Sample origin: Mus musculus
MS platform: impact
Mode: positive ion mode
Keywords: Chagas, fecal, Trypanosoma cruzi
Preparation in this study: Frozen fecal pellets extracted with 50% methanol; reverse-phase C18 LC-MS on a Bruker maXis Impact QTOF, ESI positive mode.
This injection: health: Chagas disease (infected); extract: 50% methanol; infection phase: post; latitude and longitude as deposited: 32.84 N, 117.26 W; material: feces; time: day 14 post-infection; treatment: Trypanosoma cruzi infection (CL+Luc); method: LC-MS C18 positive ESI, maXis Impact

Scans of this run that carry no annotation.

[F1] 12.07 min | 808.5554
{808.555, 100} | {175.136, 7} | {117.095, 6} | {467.315, 5} | {496.334, 5} | {475.315, 4} | {795.545, 4} | {533.356, 4} | {505.339, 4} | {744.848, 4} | {447.289, 4} | {504.330, 4} | {157.126, 4} | {405.250, 4} | {446.291, 4} | {554.378, 4} | {417.264, 4} | {745.179, 4} | {621.415, 4} | {679.462, 3} | {737.501, 3} | {504.832, 3} | {759.856, 3} | {438.289, 3} | {759.520, 3} | {99.084, 3} | {753.498, 3} | {115.079, 3} | {562.369, 3} | {563.379, 3} | {409.273, 3} | {359.224, 3} | {525.346, 3} | {453.295, 3} | {388.245, 3} | {424.276, 3}

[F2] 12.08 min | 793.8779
{793.879, 100} | {744.844, 12} | {745.183, 12} | {745.513, 7} | {482.320, 6} | {117.096, 6} | {453.296, 5} | {438.290, 5} | {511.337, 5} | {424.276, 5} | {540.360, 4} | {525.356, 4} | {745.847, 4} | {467.312, 4} | {737.506, 4} | {447.294, 4} | {157.125, 4} | {505.336, 4} | {569.378, 4} | {496.332, 4} | {175.138, 4} | {409.271, 4} | {395.251, 3} | {679.463, 3} | {482.817, 3} | {496.833, 3} | {99.085, 3} | {380.247, 3} | {563.378, 3} | {366.233, 3} | {598.394, 3} | {233.179, 3} | {554.879, 3} | {569.884, 3} | {767.511, 3} | {453.797, 3}

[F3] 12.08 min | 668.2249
{666.212, 100} | {666.457, 60} | {665.958, 48} | {226.955, 38} | {525.352, 32} | {438.288, 32} | {117.095, 29} | {409.269, 28} | {583.395, 27} | {496.332, 26} | {534.338, 25} | {175.136, 25} | {666.706, 23} | {467.310, 22} | {563.370, 21} | {453.296, 21} | {505.325, 19} | {380.251, 19} | {649.193, 19} | {389.249, 18} | {447.286, 18} | {612.413, 18} | {648.943, 17} | {648.690, 17} | {554.370, 17} | {465.269, 16} | {583.895, 16} | {438.789, 16} | {133.089, 15} | {431.283, 15} | {371.243, 14} | {460.300, 14} | {525.857, 14} | {433.275, 14} | {642.440, 14}

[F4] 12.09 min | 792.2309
{745.180, 100} | {744.846, 96} | {745.512, 90} | {175.137, 73} | {117.094, 57} | {482.314, 53} | {157.125, 50} | {453.298, 49} | {767.515, 49} | {745.852, 48} | {366.233, 47} | {511.336, 46} | {395.254, 45} | {438.289, 45} | {496.334, 42} | {467.307, 42} | {540.358, 40} | {447.296, 39} | {679.461, 38} | {477.306, 38} | {99.084, 38} | {737.501, 37} | {525.351, 37} | {389.251, 37} | {651.432, 36} | {186.130, 35} | {569.379, 34} | {419.265, 34} | {496.837, 34} | {621.418, 33} | {535.347, 33} | {789.539, 33} | {554.374, 32} | {453.799, 32} | {505.337, 32} | {424.271, 32}

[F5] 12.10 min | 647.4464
{645.182, 100} | {644.932, 59} | {645.688, 46} | {645.435, 43} | {467.309, 40} | {431.287, 38} | {409.271, 35} | {475.309, 30} | {460.306, 30} | {627.420, 28} | {117.095, 25} | {511.342, 23} | {504.333, 22} | {439.285, 21} | {438.299, 20} | {583.395, 20} | {395.259, 20} | {489.325, 20} | {468.307, 19} | {547.369, 19} | {623.398, 19} | {482.312, 19} | {569.376, 18} | {645.936, 18} | {389.252, 18} | {435.285, 17} | {496.837, 17} | {496.331, 17} | {463.292, 17}

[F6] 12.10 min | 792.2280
{117.096, 100} | {745.178, 99} | {540.360, 74} | {467.314, 73} | {744.851, 70} | {745.518, 66} | {511.337, 65} | {175.137, 65} | {157.127, 61} | {496.332, 60} | {438.289, 60} | {424.279, 57} | {453.294, 54} | {737.508, 54} | {409.270, 54} | {482.318, 52} | {447.294, 51} | {569.380, 49} | {115.079, 48} | {679.462, 48} | {496.832, 48} | {525.353, 48} | {554.371, 47} | {767.517, 46} | {99.087, 44} | {789.204, 43} | {395.252, 43} | {540.860, 42} | {419.263, 42} | {477.309, 41} | {380.249, 40} | {593.385, 40} | {621.422, 40} | {186.128, 40} | {709.473, 38} | {389.254, 36}

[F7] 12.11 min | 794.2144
{794.214, 100} | {745.179, 17} | {744.847, 16} | {745.515, 12} | {117.096, 11} | {511.339, 10} | {453.295, 10} | {496.333, 8} | {409.270, 8} | {569.376, 8} | {175.138, 7} | {424.274, 7} | {525.353, 7} | {482.316, 7} | {467.311, 6} | {447.296, 6} | {679.461, 6} | {482.818, 5} | {99.085, 5} | {395.257, 5} | {540.357, 5} | {554.371, 5} | {453.798, 5} | {505.334, 5} | {767.513, 5} | {467.812, 5} | {496.834, 5} | {621.419, 5} | {233.177, 5} | {709.473, 4} | {598.899, 4} | {438.794, 4} | {511.836, 4} | {419.266, 4} | {186.128, 4} | {540.863, 4}

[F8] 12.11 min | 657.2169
{467.312, 100} | {496.334, 84} | {409.270, 80} | {489.320, 79} | {518.351, 77} | {554.373, 76} | {117.096, 74} | {525.350, 71} | {540.357, 68} | {313.200, 65} | {421.246, 65} | {424.270, 64} | {402.261, 63} | {460.305, 63} | {570.365, 61} | {576.389, 61} | {467.816, 58} | {381.239, 56} | {133.089, 56} | {497.330, 56} | {583.398, 56} | {525.856, 54} | {511.339, 53} | {612.408, 53} | {621.418, 53} | {389.251, 52} | {591.388, 51} | {512.328, 50} | {447.298, 50} | {577.880, 49} | {483.305, 49} | {547.367, 48} | {641.442, 48} | {438.293, 48} | {396.249, 46} | {653.409, 45}

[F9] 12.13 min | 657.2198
{467.315, 100} | {117.095, 98} | {438.293, 98} | {409.269, 76} | {496.337, 76} | {518.347, 75} | {583.393, 73} | {396.242, 70} | {621.416, 70} | {446.287, 59} | {554.869, 55} | {540.360, 54} | {511.346, 54} | {453.293, 53} | {389.256, 53} | {554.376, 51} | {595.369, 51} | {380.250, 51} | {512.327, 51} | {653.414, 50} | {496.832, 50} | {599.394, 50} | {431.281, 49} | {541.347, 48} | {605.411, 48} | {447.299, 48} | {157.126, 47} | {570.369, 46} | {460.305, 45} | {526.344, 45} | {331.211, 44} | {454.286, 44} | {525.353, 43} | {175.140, 43} | {133.089, 42} | {433.275, 42}

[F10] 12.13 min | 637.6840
{637.685, 100} | {634.176, 47} | {634.433, 26} | {634.678, 21} | {438.294, 13} | {226.955, 11} | {496.333, 10} | {438.793, 9} | {525.351, 9} | {583.395, 9} | {409.777, 9} | {447.293, 9} | {453.297, 8} | {467.815, 8} | {505.333, 8} | {554.375, 8} | {409.268, 7} | {612.413, 7} | {158.966, 7} | {525.865, 7} | {175.138, 7} | {633.932, 6} | {157.111, 6} | {424.272, 6} | {402.266, 5} | {621.421, 5} | {497.328, 5} | {634.935, 5} | {389.249, 5} | {554.878, 5}

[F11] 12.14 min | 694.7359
{692.719, 100} | {692.468, 72} | {692.965, 52} | {691.725, 40} | {693.217, 37} | {691.475, 32} | {691.978, 31} | {496.332, 15} | {117.097, 14} | {692.219, 14} | {438.289, 14} | {681.705, 12} | {157.127, 12} | {467.306, 11} | {681.463, 11} | {525.354, 11} | {583.393, 10} | {175.139, 9} | {99.085, 9} | {679.457, 9} | {389.254, 9} | {496.837, 9} | {489.321, 8} | {446.288, 8} | {507.315, 8} | {115.081, 8} | {526.346, 8} | {87.049, 8} | {613.405, 7} | {554.374, 7} | {525.850, 7} | {612.409, 7} | {177.115, 7} | {641.428, 7} | {490.322, 7}

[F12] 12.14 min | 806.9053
{117.097, 100} | {446.293, 91} | {175.138, 89} | {99.085, 72} | {467.309, 69} | {496.334, 68} | {475.310, 63} | {679.462, 62} | {504.326, 59} | {389.254, 59} | {737.502, 58} | {795.552, 58} | {505.343, 55} | {438.288, 54} | {186.128, 53} | {233.179, 47} | {533.346, 46} | {621.418, 46} | {417.271, 43} | {447.295, 43} | {753.493, 43} | {115.081, 41} | {405.250, 40} | {409.265, 40} | {563.374, 40} | {446.791, 40} | {157.126, 38} | {637.416, 38} | {562.366, 36} | {521.332, 36} | {525.351, 35} | {591.389, 34} | {744.853, 34} | {157.109, 34} | {475.807, 33} | {562.878, 32}

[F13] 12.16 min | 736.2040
{175.137, 100} | {438.291, 95} | {117.095, 91} | {409.271, 83} | {467.313, 81} | {505.337, 77} | {563.374, 76} | {447.294, 67} | {496.330, 65} | {233.179, 62} | {389.254, 61} | {380.250, 61} | {525.353, 59} | {621.419, 58} | {679.462, 57} | {157.126, 46} | {467.814, 46} | {554.377, 45} | {186.129, 45} | {99.084, 41} | {438.793, 40} | {525.861, 35} | {115.079, 34} | {732.504, 34} | {313.203, 33} | {496.835, 32} | {157.107, 30} | {554.873, 28} | {732.749, 27} | {331.209, 27} | {351.228, 27} | {371.244, 26} | {380.756, 24} | {583.399, 24} | {718.736, 23} | {718.483, 23}

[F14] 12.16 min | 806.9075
{117.096, 100} | {233.180, 91} | {467.313, 87} | {446.287, 85} | {409.271, 81} | {186.128, 79} | {679.464, 77} | {175.138, 74} | {475.305, 73} | {438.294, 72} | {99.086, 72} | {621.420, 70} | {447.289, 70} | {795.542, 68} | {157.128, 67} | {496.334, 66} | {417.270, 65} | {504.329, 63} | {737.506, 58} | {533.349, 56} | {562.368, 55} | {591.394, 54} | {467.813, 52} | {521.335, 49} | {463.290, 49} | {380.249, 49} | {388.246, 46} | {482.317, 46} | {115.080, 45} | {453.288, 45} | {569.386, 41} | {637.415, 41} | {554.374, 41} | {525.354, 40} | {165.103, 40} | {620.421, 39}

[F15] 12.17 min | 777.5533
{774.531, 100} | {774.862, 80} | {774.200, 71} | {431.281, 61} | {175.137, 56} | {467.312, 54} | {117.096, 52} | {737.501, 51} | {496.337, 50} | {679.456, 45} | {438.291, 45} | {99.085, 44} | {505.334, 43} | {775.203, 43} | {460.306, 42} | {447.292, 41} | {549.365, 40} | {489.324, 39} | {389.256, 37} | {563.376, 35} | {186.129, 35} | {489.829, 34} | {409.270, 33} | {554.374, 33} | {402.259, 33} | {115.082, 33} | {380.251, 31} | {460.808, 31} | {621.415, 30} | {723.486, 30} | {759.859, 30} | {547.366, 29} | {583.396, 29} | {375.243, 26} | {233.179, 25} | {554.871, 25}

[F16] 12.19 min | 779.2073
{779.206, 100} | {117.095, 8} | {489.327, 8} | {431.283, 7} | {438.288, 7} | {759.863, 6} | {759.517, 6} | {402.261, 6} | {518.345, 6} | {175.138, 6} | {467.309, 6} | {496.335, 5} | {547.370, 5} | {233.181, 5} | {621.423, 5} | {737.502, 5} | {409.269, 5} | {460.301, 5} | {525.357, 5} | {723.489, 5} | {99.084, 5} | {679.463, 5} | {115.079, 4} | {776.771, 4} | {186.128, 4} | {389.256, 4} | {777.018, 4} | {760.195, 4} | {554.381, 4} | {433.281, 4} | {563.375, 4} | {402.767, 4} | {496.834, 4} | {518.846, 4} | {665.441, 4} | {373.240, 4}

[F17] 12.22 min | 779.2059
{779.204, 100} | {117.096, 12} | {759.524, 11} | {759.858, 10} | {776.766, 9} | {496.330, 9} | {489.326, 8} | {723.484, 8} | {99.086, 7} | {175.140, 7} | {438.289, 6} | {777.014, 6} | {467.310, 6} | {186.127, 6} | {760.526, 6} | {525.357, 6} | {777.274, 6} | {402.261, 5} | {108.091, 5} | {389.255, 5} | {518.351, 5} | {233.180, 5} | {460.806, 5} | {505.339, 5} | {431.281, 5} | {244.166, 5} | {775.535, 5} | {737.509, 5} | {447.294, 5} | {518.844, 4} | {776.516, 4} | {621.420, 4} | {760.196, 4} | {547.356, 4} | {433.281, 4} | {438.794, 3}
